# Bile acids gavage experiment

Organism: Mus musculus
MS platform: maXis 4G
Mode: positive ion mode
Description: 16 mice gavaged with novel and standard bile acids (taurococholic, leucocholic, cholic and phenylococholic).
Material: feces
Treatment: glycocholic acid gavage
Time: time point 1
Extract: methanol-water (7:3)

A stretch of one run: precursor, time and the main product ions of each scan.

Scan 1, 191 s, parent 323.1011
```text
95.0669 (6)
119.0885 (6)
120.0855 (13)
146.0623 (14)
162.0565 (100)
163.0597 (8)
220.0295 (7)
238.0371 (25)
240.0536 (10)
255.0537 (6)
```

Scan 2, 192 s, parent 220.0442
```text
118.0699 (8)
128.0522 (22)
132.0475 (6)
146.0623 (100)
147.0664 (5)
148.0754 (4)
162.0598 (6)
184.0102 (13)
202.0198 (10)
204.0338 (5)
```

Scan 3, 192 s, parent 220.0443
```text
107.0533 (6)
128.0519 (19)
132.0487 (10)
146.0616 (100)
147.0641 (7)
162.0560 (8)
184.0058 (11)
202.0166 (15)
204.0363 (6)
217.9927 (5)
```

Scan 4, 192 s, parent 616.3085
```text
115.0894 (77)
143.0850 (100)
236.0285 (72)
258.1079 (64)
302.0950 (42)
363.1853 (76)
373.1378 (83)
421.0723 (35)
426.1643 (47)
444.1692 (56)
```

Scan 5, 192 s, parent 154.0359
```text
102.0495 (19)
104.0558 (13)
128.0523 (49)
129.0608 (100)
130.0668 (22)
132.0464 (47)
133.0559 (12)
144.0462 (8)
145.0557 (9)
146.0634 (56)
```

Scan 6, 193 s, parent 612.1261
```text
187.0723 (8)
230.0136 (16)
248.0249 (15)
266.0326 (100)
267.0364 (21)
284.0442 (12)
363.1833 (8)
421.0693 (76)
422.0724 (16)
439.0787 (17)
```

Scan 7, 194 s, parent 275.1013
```text
128.0643 (20)
129.0725 (54)
130.0677 (19)
156.0830 (100)
157.0860 (15)
167.0770 (18)
168.0806 (26)
183.0909 (19)
184.0768 (72)
238.0391 (35)
```

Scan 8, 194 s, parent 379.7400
```text
116.0763 (31)
120.0826 (26)
157.1354 (23)
173.1287 (26)
219.1179 (26)
253.0962 (25)
263.1349 (23)
321.1806 (23)
336.1868 (100)
378.1559 (22)
```

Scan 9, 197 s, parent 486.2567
```text
107.0560 (13)
205.1327 (9)
206.1179 (100)
207.1206 (19)
211.0754 (7)
217.0964 (6)
276.2082 (7)
277.1886 (18)
294.2199 (16)
442.2709 (11)
```

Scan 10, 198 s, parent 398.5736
```text
136.0641 (100)
137.0660 (5)
187.1509 (5)
203.0676 (4)
205.0996 (4)
257.0071 (9)
333.1941 (5)
336.9723 (12)
379.0404 (14)
397.0494 (14)
```

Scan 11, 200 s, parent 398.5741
```text
136.0641 (100)
137.0651 (8)
142.1278 (6)
159.0950 (6)
164.0744 (10)
257.0088 (6)
297.0989 (6)
336.9768 (6)
379.0420 (9)
397.0498 (13)
```

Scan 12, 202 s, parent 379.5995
```text
110.0747 (19)
120.0838 (24)
129.1063 (13)
136.0638 (100)
142.0538 (12)
159.0593 (29)
173.0907 (13)
216.1021 (16)
261.1293 (46)
263.1237 (14)
```

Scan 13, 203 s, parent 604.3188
```text
150.0934 (47)
180.1036 (43)
206.1170 (100)
275.1744 (47)
384.2263 (23)
520.2806 (63)
550.2880 (38)
551.2903 (32)
586.3061 (26)
604.3234 (33)
```

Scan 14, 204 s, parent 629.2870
```text
111.0478 (17)
146.0841 (16)
215.1033 (74)
257.1112 (100)
289.1406 (19)
386.1435 (14)
418.1811 (32)
419.1833 (15)
514.1932 (13)
626.2989 (14)
```

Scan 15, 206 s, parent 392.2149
```text
86.0632 (13)
86.1017 (19)
98.1016 (100)
120.0860 (15)
136.0758 (17)
155.1239 (11)
162.0593 (10)
171.1512 (23)
186.0912 (11)
199.1454 (58)
```

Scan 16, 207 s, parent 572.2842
```text
187.1420 (13)
203.1222 (29)
215.1395 (15)
221.0950 (18)
232.1219 (13)
442.2546 (13)
520.2768 (100)
521.2852 (35)
569.3058 (14)
570.3194 (15)
```

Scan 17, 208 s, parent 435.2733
```text
112.0790 (14)
187.1453 (100)
188.1444 (11)
215.1394 (43)
225.1601 (57)
226.1178 (33)
253.1530 (10)
311.2027 (26)
317.2133 (10)
339.1985 (18)
```

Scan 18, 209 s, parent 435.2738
```text
112.0821 (16)
120.0826 (11)
136.0783 (16)
187.1433 (55)
188.1420 (12)
215.1413 (27)
225.1599 (100)
226.1167 (15)
226.1615 (14)
253.1515 (13)
```

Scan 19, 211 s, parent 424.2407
```text
100.0809 (79)
118.0902 (100)
119.0910 (5)
120.0835 (6)
123.0583 (6)
128.0740 (12)
159.0932 (13)
196.0709 (6)
231.1685 (24)
259.1636 (6)
```

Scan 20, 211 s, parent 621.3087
```text
116.0740 (50)
120.0852 (32)
187.1450 (33)
251.1377 (30)
263.1386 (86)
265.1575 (52)
293.1484 (43)
295.1649 (84)
477.9899 (42)
540.0049 (100)
```

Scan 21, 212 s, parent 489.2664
```text
88.0823 (6)
98.1024 (6)
116.0744 (24)
120.0843 (29)
155.1204 (8)
171.1509 (16)
199.1442 (100)
200.1487 (14)
227.1406 (25)
263.1354 (18)
```

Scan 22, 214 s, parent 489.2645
```text
98.0978 (17)
116.0741 (18)
120.0837 (44)
171.1509 (31)
199.1451 (100)
227.1368 (27)
236.1282 (29)
263.1385 (21)
290.1395 (20)
307.1637 (20)
```

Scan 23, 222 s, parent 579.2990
```text
116.0765 (19)
120.0835 (20)
130.0896 (23)
176.0924 (100)
177.0967 (13)
253.1521 (21)
263.1398 (30)
264.1406 (12)
289.1763 (51)
317.1684 (21)
```

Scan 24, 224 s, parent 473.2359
```text
114.1061 (60)
131.1322 (24)
187.1446 (22)
223.0768 (21)
255.1009 (100)
256.1042 (23)
297.1111 (100)
315.1216 (66)
414.1884 (23)
473.2385 (85)
```

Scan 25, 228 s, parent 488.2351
```text
120.0828 (9)
122.0633 (21)
126.0589 (10)
138.0570 (35)
166.0510 (100)
167.0539 (13)
180.1058 (7)
217.1323 (7)
295.1679 (9)
488.2287 (10)
```

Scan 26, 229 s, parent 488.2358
```text
108.0488 (12)
120.0838 (14)
122.0632 (18)
126.0596 (11)
138.0572 (35)
148.0430 (8)
166.0517 (100)
217.1338 (14)
295.1657 (14)
488.2360 (8)
```

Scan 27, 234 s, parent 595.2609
```text
149.0602 (27)
180.0983 (19)
236.1272 (19)
253.1510 (25)
275.0660 (22)
283.0959 (71)
307.0955 (100)
308.0993 (27)
325.1060 (61)
326.1053 (19)
```

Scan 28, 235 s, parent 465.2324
```text
110.0750 (9)
137.0635 (8)
156.0798 (6)
180.0867 (5)
183.1133 (7)
211.1418 (7)
254.0643 (5)
361.1462 (7)
452.1890 (9)
465.2346 (100)
```

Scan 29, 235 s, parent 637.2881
```text
116.0747 (34)
120.0871 (37)
180.1047 (31)
253.1501 (25)
263.1368 (100)
264.1375 (21)
329.1524 (98)
347.1674 (23)
357.1477 (50)
504.2210 (22)
```

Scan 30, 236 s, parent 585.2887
```text
120.0826 (5)
122.0642 (11)
138.0581 (10)
166.0516 (100)
167.0552 (16)
251.1377 (6)
277.1544 (8)
295.1642 (22)
541.2632 (6)
585.2895 (16)
```

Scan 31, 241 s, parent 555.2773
```text
134.0612 (6)
136.0417 (100)
147.0513 (6)
148.0118 (7)
180.1044 (14)
212.1046 (6)
221.1258 (20)
265.1551 (18)
511.2586 (9)
555.2775 (17)
```

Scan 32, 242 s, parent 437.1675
```text
306.0528 (6)
348.0865 (7)
349.0672 (15)
350.0734 (6)
366.0965 (9)
367.0859 (6)
378.0942 (100)
379.0984 (26)
420.1454 (23)
421.1425 (6)
```

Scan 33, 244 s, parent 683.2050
```text
157.0578 (7)
180.1042 (7)
215.1112 (8)
263.1385 (7)
303.1700 (7)
333.1789 (25)
353.1002 (100)
354.1080 (14)
369.2264 (7)
371.1033 (8)
```

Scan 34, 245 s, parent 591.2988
```text
116.0745 (23)
120.0854 (11)
180.1015 (11)
188.0938 (100)
189.0958 (12)
220.1363 (18)
263.1379 (36)
301.1732 (69)
302.1774 (13)
329.1738 (31)
```

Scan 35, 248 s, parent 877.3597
```text
184.0739 (19)
197.0952 (8)
201.1221 (9)
258.1601 (8)
372.2427 (10)
397.2814 (9)
399.1931 (9)
500.2481 (8)
550.2338 (8)
877.3607 (100)
```

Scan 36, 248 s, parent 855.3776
```text
253.1523 (16)
263.1418 (15)
315.1332 (49)
323.0912 (30)
439.1857 (32)
440.1756 (23)
479.1798 (16)
503.2665 (12)
603.2285 (100)
604.2335 (40)
```

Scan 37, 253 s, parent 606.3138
```text
206.1178 (100)
207.1212 (12)
236.1297 (7)
277.1899 (49)
278.1924 (12)
440.2519 (44)
441.2510 (19)
458.2620 (32)
459.2673 (11)
606.3222 (6)
```

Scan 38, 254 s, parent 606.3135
```text
206.1178 (100)
207.1202 (13)
236.1283 (11)
277.1896 (48)
278.1924 (8)
357.0945 (9)
440.2493 (34)
441.2439 (18)
458.2621 (28)
459.2654 (14)
```

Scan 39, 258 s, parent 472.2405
```text
108.0487 (2)
124.0775 (3)
168.0670 (5)
180.1039 (100)
181.1082 (10)
247.0870 (2)
303.1698 (9)
345.1814 (3)
347.1590 (11)
```

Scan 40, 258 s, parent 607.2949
```text
120.0856 (20)
204.0871 (100)
206.1199 (31)
263.1378 (20)
277.1925 (18)
317.1672 (52)
318.1729 (21)
345.1642 (28)
359.1609 (22)
440.2452 (20)
```

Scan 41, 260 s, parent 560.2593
```text
116.0741 (10)
130.0688 (10)
146.0946 (8)
148.0029 (8)
177.0552 (14)
180.0972 (8)
187.1453 (24)
192.1067 (21)
215.1344 (10)
560.2576 (100)
```

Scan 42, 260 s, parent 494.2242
```text
116.0753 (19)
120.0835 (52)
147.0671 (8)
184.0734 (100)
202.0842 (77)
203.0905 (10)
313.1454 (10)
325.1507 (11)
369.1420 (12)
494.2186 (25)
```

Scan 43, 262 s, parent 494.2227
```text
116.0739 (13)
120.0839 (11)
121.1051 (9)
147.0640 (9)
184.0739 (100)
202.0829 (31)
203.0857 (10)
355.0779 (25)
369.1411 (11)
494.2170 (15)
```

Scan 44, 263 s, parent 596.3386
```text
227.1202 (100)
322.1903 (50)
340.2005 (31)
345.1793 (67)
350.1831 (64)
468.2519 (43)
469.2524 (35)
470.2662 (35)
554.2398 (83)
593.3285 (47)
```

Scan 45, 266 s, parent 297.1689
```text
110.0661 (30)
124.0793 (29)
126.0944 (25)
136.0790 (53)
164.0744 (40)
211.1222 (48)
283.1518 (35)
284.1476 (40)
285.1590 (100)
286.1680 (25)
```

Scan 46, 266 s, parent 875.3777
```text
177.0544 (8)
189.1054 (6)
229.1545 (6)
397.1836 (7)
482.1447 (6)
484.2418 (7)
489.2960 (6)
593.3287 (23)
594.3299 (6)
875.3835 (100)
```

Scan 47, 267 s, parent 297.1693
```text
110.0634 (24)
124.0782 (22)
125.0861 (29)
136.0781 (16)
164.0731 (40)
180.1041 (16)
211.1253 (45)
225.1394 (25)
285.1591 (100)
286.1640 (26)
```

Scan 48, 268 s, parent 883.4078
```text
267.1682 (11)
323.0896 (36)
422.1635 (10)
439.1872 (25)
554.2482 (16)
589.2579 (14)
593.3425 (11)
615.2350 (10)
617.2488 (100)
618.2468 (26)
```

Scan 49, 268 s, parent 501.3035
```text
98.1009 (16)
116.0731 (6)
132.0823 (12)
134.1011 (15)
217.1700 (47)
229.1549 (8)
245.1649 (100)
246.1699 (13)
273.1605 (38)
274.1577 (6)
```

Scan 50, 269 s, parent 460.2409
```text
114.0552 (11)
116.0731 (10)
120.0844 (100)
170.1193 (25)
201.0524 (11)
211.0815 (17)
228.0471 (17)
253.0909 (12)
369.0629 (10)
387.0806 (19)
```

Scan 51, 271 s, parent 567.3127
```text
116.0740 (20)
131.0509 (16)
137.0620 (15)
191.0824 (28)
216.1405 (17)
234.1479 (41)
311.1743 (100)
312.1749 (15)
565.3610 (27)
567.3118 (52)
```

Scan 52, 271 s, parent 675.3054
```text
180.1028 (100)
260.1455 (9)
279.1661 (11)
305.1848 (11)
325.1646 (9)
383.1249 (88)
384.1328 (27)
385.1258 (10)
470.2654 (19)
673.3411 (8)
```

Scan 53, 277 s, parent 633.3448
```text
137.0599 (7)
180.1032 (6)
251.1185 (10)
264.1223 (100)
265.1246 (14)
325.1498 (7)
377.2059 (52)
378.2113 (14)
405.2007 (20)
631.3334 (6)
```

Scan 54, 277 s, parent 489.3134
```text
116.0752 (12)
180.1091 (12)
181.0515 (12)
233.1626 (21)
333.1656 (12)
351.1819 (12)
369.1923 (25)
387.2023 (16)
471.3043 (13)
489.3149 (100)
```

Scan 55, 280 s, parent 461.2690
```text
107.0894 (10)
120.0847 (11)
213.1661 (17)
223.1436 (9)
253.1172 (9)
267.1731 (10)
293.0789 (10)
389.2479 (100)
390.2550 (29)
459.2544 (11)
```

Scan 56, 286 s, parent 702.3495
```text
180.1034 (55)
181.1044 (17)
208.0580 (24)
273.0944 (14)
285.1625 (28)
287.1047 (71)
303.1635 (18)
410.1748 (100)
411.1867 (17)
412.1891 (16)
```

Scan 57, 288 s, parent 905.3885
```text
137.0650 (6)
147.0447 (6)
177.0570 (6)
244.1248 (6)
263.1362 (6)
385.1873 (5)
431.2098 (5)
453.1906 (7)
903.4664 (9)
905.3937 (100)
```

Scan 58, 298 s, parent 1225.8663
```text
355.2611 (8)
356.2635 (3)
373.2711 (29)
374.2754 (7)
391.2817 (24)
392.2846 (7)
409.2920 (12)
817.5793 (100)
818.5820 (51)
819.5859 (14)
```

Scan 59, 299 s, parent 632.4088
```text
337.2443 (15)
355.2605 (100)
356.2650 (24)
373.2690 (46)
374.2796 (11)
429.2282 (12)
431.2750 (85)
432.2816 (24)
605.4005 (9)
632.4163 (41)
```

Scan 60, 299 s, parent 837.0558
```text
355.2595 (8)
373.2710 (17)
374.2737 (5)
391.2812 (6)
426.3194 (16)
431.2740 (100)
432.2773 (19)
632.4094 (13)
632.9127 (11)
633.4154 (4)
```
